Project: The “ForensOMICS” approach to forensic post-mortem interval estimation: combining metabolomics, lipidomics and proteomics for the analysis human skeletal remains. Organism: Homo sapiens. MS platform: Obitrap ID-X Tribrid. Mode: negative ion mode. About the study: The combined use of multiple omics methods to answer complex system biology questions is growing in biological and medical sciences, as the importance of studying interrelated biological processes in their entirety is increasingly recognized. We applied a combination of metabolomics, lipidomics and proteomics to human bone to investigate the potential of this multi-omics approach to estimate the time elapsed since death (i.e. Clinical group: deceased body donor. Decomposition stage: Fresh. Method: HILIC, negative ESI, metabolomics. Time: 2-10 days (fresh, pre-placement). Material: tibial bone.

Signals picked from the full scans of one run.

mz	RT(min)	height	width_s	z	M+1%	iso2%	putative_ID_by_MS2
680.573	9.32	6.0e5	5	1	62	35
1180.789	9.32	3.1e5	5	1	69	32	C61H114NO20-
1001.759	9.33	7.0e5	51	-	-	-
655.561	9.33	2.5e5	9	-	-	-
845.672	9.34	3.6e6	6	1	50	17	C46H93N2O6P [M+HCOO]-
664.586	9.36	4.1e6	6	1	45	11	C41H78NO5-
654.557	9.36	4.3e5	5	-	-	-
913.660	9.36	4.0e5	5	1	51	17	C48H95N2NaO10P-
1002.764	9.40	4.2e5	49	-	-	-
997.730	9.41	9.8e5	37	1	65	-
1007.772	9.41	7.2e5	19	1	75	-
981.757	9.41	5.7e5	19	1	63	-
1019.769	9.41	3.0e5	10	1	58	-
527.445	9.45	3.6e6	5	1	40	8	C35H59O3-
999.745	9.48	1.3e6	31	1	65	-
1034.790	9.48	3.1e5	17	-	-	-
903.689	9.50	1.1e6	11	1	62	-
710.628	9.50	6.4e5	6	1	47	16	C43H84NO6-
1033.788	9.51	3.5e5	19	-	-	-
640.586	9.51	2.8e5	6	1	40	11	C39H78NO5-
1018.740	9.52	1.0e6	5	1	62	20	C54H103NO13 [M+HCOO]-
931.720	9.52	9.9e5	21	1	58	-
965.766	9.52	3.8e5	12	1	77	-
842.669	9.53	4.8e5	5	1	58	19	C48H92NO10-
957.734	9.54	7.0e5	20	1	63	-
1025.762	9.55	3.6e5	22	1	66	-
637.587	9.55	3.0e5	5	1	48	9
678.602	9.56	1.7e6	5	1	48	12	C42H80NO5-
929.705	9.57	1.3e6	10	1	61	-
955.721	9.59	9.9e5	16	-	-	-
991.782	9.59	5.2e5	13	1	67	-
970.757	9.59	2.8e5	20	-	-	-
652.586	9.62	1.7e6	5	1	43	10
995.771	9.62	1.0e6	18	1	62	19
953.759	9.65	1.0e6	8	1	49	11
956.724	9.65	6.4e5	17	-	-	-
849.659	9.65	3.5e5	5	1	56	47
859.688	9.65	1.3e7	5	1	54	16
927.675	9.65	1.6e6	6	1	54	-	C49H97N2NaO10P-
793.654	9.65	2.8e5	5	1	47	18
989.645	9.66	3.1e5	6	1	54	21
995.662	9.66	3.1e5	6	1	45	16
799.663	9.66	2.5e5	5	-	-	-
979.777	9.67	2.9e6	13	1	60	19
1005.792	9.67	4.1e5	14	1	54	-
1003.774	9.67	3.7e5	47	-	-	-
1019.770	9.67	3.4e5	16	-	-	-
691.534	9.77	4.7e5	109	-	-	-
926.734	9.77	3.3e5	11	-	-	-
754.654	9.77	2.6e5	4	1	41	14	C45H88NO7-
966.729	9.80	4.3e5	11	-	-	-
928.722	9.80	2.8e5	13	-	-	-
856.685	9.82	1.2e6	5	1	55	21	C49H94NO10-
682.589	9.85	2.7e6	5	-	-	-
676.623	9.85	1.5e6	5	1	51	11
684.589	9.85	1.0e6	5	1	39	10
709.607	9.85	8.2e5	5	1	42	10
806.591	9.85	3.7e5	4	1	59	23
861.703	9.85	2.9e5	5	1	54	23	SM 42:0;O2, C47H97N2O6P [M+HCOO]-
692.618	9.86	3.0e7	4	1	48	12	C43H82NO5-
760.605	9.86	8.3e5	5	1	55	12	C44H83NNaO7-
683.592	9.87	1.3e6	8	-	-	-
650.607	9.88	1.7e6	5	1	45	13
879.691	9.88	3.4e5	11	-	-	-
666.602	9.90	2.3e7	5	1	46	11	C41H80NO5-
656.573	9.90	1.8e6	5	1	41	33
1009.788	9.90	1.8e6	16	1	69	23
734.589	9.90	6.4e5	5	1	38	13	C42H81NNaO7-
780.578	9.90	3.8e5	5	1	55	19
895.677	9.90	3.2e5	13	1	70	-
1035.804	9.93	1.3e6	17	1	69	30
909.735	9.94	3.7e5	17	1	54	23
873.704	9.94	2.5e5	6	1	45	23
905.705	9.95	2.7e6	10	1	61	-
931.721	9.96	7.0e6	10	1	62	-
921.696	9.99	7.4e5	14	1	72	-
948.712	10.01	4.5e5	13	-	-	-
707.636	10.02	3.4e5	5	1	25	-
957.736	10.03	6.0e6	10	1	65	30
993.793	10.05	1.6e6	13	1	60	19
1019.809	10.05	1.3e6	13	1	75	25
706.633	10.05	7.6e5	5	-	-	-
947.709	10.05	5.5e5	13	-	-	-
695.636	10.05	4.4e5	4	1	22	5
668.618	10.10	8.0e5	5	1	44	11	C41H82NO5-
712.643	10.13	3.5e5	5	1	59	11	C42H85NO4 [M+HCOO]-
983.757	10.16	2.7e5	50	1	62	-
664.623	10.18	3.8e5	5	1	47	11
680.617	10.19	7.1e6	5	1	45	12	C42H82NO5-
670.589	10.19	9.8e5	5	1	44	34
945.736	10.19	3.6e5	10	1	61	-
697.608	10.19	2.7e5	5	1	41	12
953.761	10.24	6.2e5	12	1	65	23
897.692	10.29	3.9e5	10	1	63	47
937.765	10.30	4.7e5	18	-	-	-
964.785	10.30	2.8e5	18	1	37	-
907.721	10.31	1.7e6	13	1	59	22
405.266	10.32	7.9e5	55	-	-	-
938.771	10.32	3.3e5	13	-	-	-
923.708	10.36	9.9e5	13	1	69	-
933.737	10.37	1.0e7	10	1	61	22
1037.819	10.37	2.9e5	16	1	70	35
682.633	10.38	2.9e5	4	1	39	11	C42H84NO5-
720.649	10.40	6.9e5	6	1	55	12	C45H86NO5-
949.724	10.41	9.5e5	14	1	79	-
959.752	10.43	1.3e7	11	1	62	23
694.633	10.45	4.0e7	4	1	49	12	C43H84NO5-
805.621	10.45	2.9e6	55	1	62	28
763.574	10.45	2.2e6	81	1	61	25
684.605	10.45	2.0e6	5	1	53	35
678.638	10.45	1.7e6	4	1	46	11
835.612	10.45	9.8e5	147	-	-	-
711.623	10.45	5.7e5	5	1	48	12
808.616	10.45	4.6e5	7	1	62	22
648.626	10.45	2.6e5	4	1	57	-
954.649	10.45	2.5e5	19	1	71	43
762.620	10.46	6.0e5	5	1	39	9	C44H85NNaO7-
1021.824	10.48	2.6e5	14	1	59	26
985.766	10.50	3.1e5	21	-	-	-
947.751	10.58	2.7e5	12	1	69	-
696.648	10.64	5.2e5	5	1	52	15	C43H86NO5-
909.735	10.66	3.9e5	12	1	61	21
935.752	10.68	3.2e6	14	1	63	23
925.723	10.69	7.6e5	13	1	64	49
708.649	10.69	7.5e5	6	1	48	12	C43H85NO3 [M+HCOO]-
951.738	10.69	6.5e5	16	-	-	-
953.740	10.69	3.9e5	17	1	42	-
952.742	10.73	5.3e5	18	-	-	-
878.662	10.75	1.4e6	148	-	-	-
836.615	10.75	7.1e5	99	1	47	-
961.767	10.78	3.7e6	16	1	64	23
987.783	10.82	5.0e5	15	1	62	-
722.664	10.97	3.6e5	5	1	54	14	C44H87NO3 [M+HCOO]-
753.545	11.06	2.5e5	54	-	-	-
964.786	11.11	3.2e5	13	1	37	8
873.607	11.28	2.7e5	32	1	59	29
795.592	11.29	5.0e5	23	-	-	-
797.591	11.33	2.7e5	23	-	-	-
796.594	11.35	3.2e5	27	-	-	-
848.767	11.56	2.5e5	5	1	59	20
514.891	11.59	2.5e5	68	-	-	-
367.242	11.80	5.5e5	59	1	22	36
446.904	11.88	2.9e5	73	1	10	-
867.630	12.28	2.5e5	14	1	60	-
446.904	12.62	3.0e5	20	1	10	-
367.242	12.70	5.9e5	17	1	21	35
877.659	12.72	1.8e6	22	-	-	-
879.661	12.72	6.3e5	44	1	39	-
867.631	12.72	3.2e5	9	1	67	63
405.266	12.90	6.5e5	18	1	23	2
867.631	13.03	2.8e5	15	1	66	65
919.706	13.18	1.1e6	55	1	74	-
481.329	13.18	2.7e5	18	1	32	39
909.677	13.63	2.5e5	23	-	-	-
